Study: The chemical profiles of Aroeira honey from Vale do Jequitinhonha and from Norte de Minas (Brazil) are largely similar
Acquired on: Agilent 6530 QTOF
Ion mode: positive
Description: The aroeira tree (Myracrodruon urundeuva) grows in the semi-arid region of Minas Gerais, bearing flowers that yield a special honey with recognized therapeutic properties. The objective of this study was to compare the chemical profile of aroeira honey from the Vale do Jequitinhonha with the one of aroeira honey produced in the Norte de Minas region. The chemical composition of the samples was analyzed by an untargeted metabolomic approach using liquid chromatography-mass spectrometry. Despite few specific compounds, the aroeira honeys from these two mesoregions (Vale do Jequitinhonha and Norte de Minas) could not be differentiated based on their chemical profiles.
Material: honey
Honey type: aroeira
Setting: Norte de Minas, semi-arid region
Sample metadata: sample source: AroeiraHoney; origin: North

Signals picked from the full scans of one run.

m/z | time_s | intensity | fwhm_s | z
128.951 | 70 | 2.3e4 | 4 | -
121.051 | 71 | 2.4e4 | 16 | -
106.065 | 78 | 9.9e3 | 3 | 1
149.023 | 78 | 1.2e5 | 6 | 1
301.141 | 78 | 2.4e4 | 6 | 1
922.010 | 79 | 3.5e4 | 8 | 1
301.142 | 95 | 2.6e4 | 7 | 1
106.065 | 95 | 8.3e3 | 2 | 1
116.976 | 96 | 6.3e3 | 62 | -
106.065 | 114 | 1.0e4 | 3 | 1
149.023 | 115 | 8.3e4 | 8 | 1
301.141 | 115 | 2.8e4 | 7 | 1
923.012 | 116 | 6.1e3 | 12 | 1
172.934 | 125 | 1.1e4 | 3 | -
112.007 | 125 | 8.8e3 | 3 | 1
127.024 | 125 | 7.7e3 | 3 | -
110.009 | 126 | 5.4e4 | 3 | -
182.963 | 126 | 2.7e4 | 2 | -
182.902 | 126 | 1.9e4 | 4 | -
169.894 | 126 | 1.1e4 | 4 | -
111.010 | 126 | 1.0e4 | 3 | -
184.961 | 126 | 8.4e3 | 3 | 1
183.964 | 126 | 8.3e3 | 3 | -
120.954 | 126 | 7.4e3 | 5 | 1
413.267 | 126 | 6.6e3 | 24 | -
174.931 | 126 | 6.1e3 | 3 | -
149.023 | 130 | 7.8e4 | 4 | 1
301.141 | 130 | 3.1e4 | 3 | 1
106.066 | 130 | 7.4e3 | 3 | -
959.966 | 133 | 1.4e4 | 6 | 1
429.240 | 133 | 1.4e4 | 7 | -
317.115 | 133 | 6.6e3 | 7 | -
274.874 | 134 | 9.9e3 | 3 | -
114.893 | 134 | 8.4e3 | 4 | -
122.924 | 135 | 3.4e4 | 3 | -
290.847 | 135 | 2.1e4 | 2 | -
112.896 | 135 | 1.9e4 | 4 | -
206.886 | 135 | 1.7e4 | 2 | -
292.847 | 135 | 7.2e3 | 2 | -
280.819 | 135 | 7.2e3 | 3 | -
124.923 | 135 | 6.6e3 | 2 | -
380.096 | 137 | 1.6e5 | 3 | 1
364.121 | 137 | 4.9e4 | 3 | 1
381.098 | 137 | 2.2e4 | 3 | -
162.076 | 138 | 1.0e4 | 4 | -
480.182 | 138 | 6.7e3 | 11 | 1
342.140 | 138 | 4.1e5 | 3 | 1
324.129 | 138 | 1.2e5 | 4 | 1
306.119 | 138 | 6.8e4 | 3 | 1
318.129 | 138 | 1.0e4 | 5 | -
319.150 | 138 | 9.2e3 | 4 | -
176.092 | 138 | 7.4e3 | 3 | -
288.109 | 138 | 7.3e3 | 4 | 1
480.185 | 138 | 6.7e3 | 5 | 1
206.103 | 139 | 5.7e4 | 4 | 1
504.192 | 139 | 2.5e4 | 4 | 1
188.091 | 139 | 8.4e3 | 3 | 1
486.182 | 139 | 8.1e3 | 4 | -
224.113 | 139 | 7.9e3 | 4 | -
326.144 | 139 | 2.8e4 | 4 | 1
290.124 | 139 | 8.0e3 | 4 | -
301.141 | 140 | 6.7e3 | 8 | 1
149.023 | 140 | 1.4e4 | 8 | -
280.140 | 141 | 2.8e4 | 5 | 1
265.023 | 142 | 8.2e3 | 4 | -
266.161 | 142 | 6.6e5 | 3 | 1
219.018 | 142 | 1.2e4 | 3 | 1
435.058 | 143 | 9.4e3 | 3 | 1
308.135 | 143 | 4.9e4 | 3 | 1
252.108 | 143 | 2.9e4 | 3 | 1
428.179 | 143 | 2.0e4 | 3 | 1
338.145 | 143 | 1.8e4 | 3 | 1
363.177 | 143 | 1.5e4 | 3 | 1
385.093 | 143 | 1.1e4 | 4 | 1
348.129 | 143 | 1.1e4 | 3 | 1
174.077 | 143 | 1.1e4 | 3 | 1
270.967 | 143 | 1.0e4 | 4 | -
190.107 | 143 | 7.7e3 | 3 | -
451.031 | 143 | 7.0e3 | 3 | -
296.134 | 143 | 6.0e3 | 7 | -
114.948 | 143 | 6.0e3 | 3 | -
234.098 | 144 | 2.1e5 | 3 | 1
200.044 | 144 | 4.0e4 | 5 | 2
494.198 | 144 | 3.4e4 | 3 | 1
158.997 | 144 | 2.6e4 | 4 | -
174.969 | 144 | 2.1e4 | 3 | -
216.087 | 144 | 1.8e4 | 6 | 1
414.161 | 144 | 1.8e4 | 4 | 1
143.019 | 144 | 1.6e4 | 3 | 1
470.187 | 144 | 1.5e4 | 3 | 1
144.066 | 144 | 1.3e4 | 5 | -
481.213 | 144 | 7.8e3 | 3 | -
488.197 | 144 | 7.7e3 | 4 | 1
220.082 | 144 | 7.0e3 | 4 | -
295.012 | 144 | 7.0e3 | 3 | -
186.969 | 144 | 6.8e3 | 3 | -
202.108 | 144 | 6.7e3 | 3 | -
220.117 | 144 | 6.6e3 | 3 | 1
201.007 | 144 | 6.3e3 | 6 | -
396.151 | 144 | 6.0e3 | 4 | 1
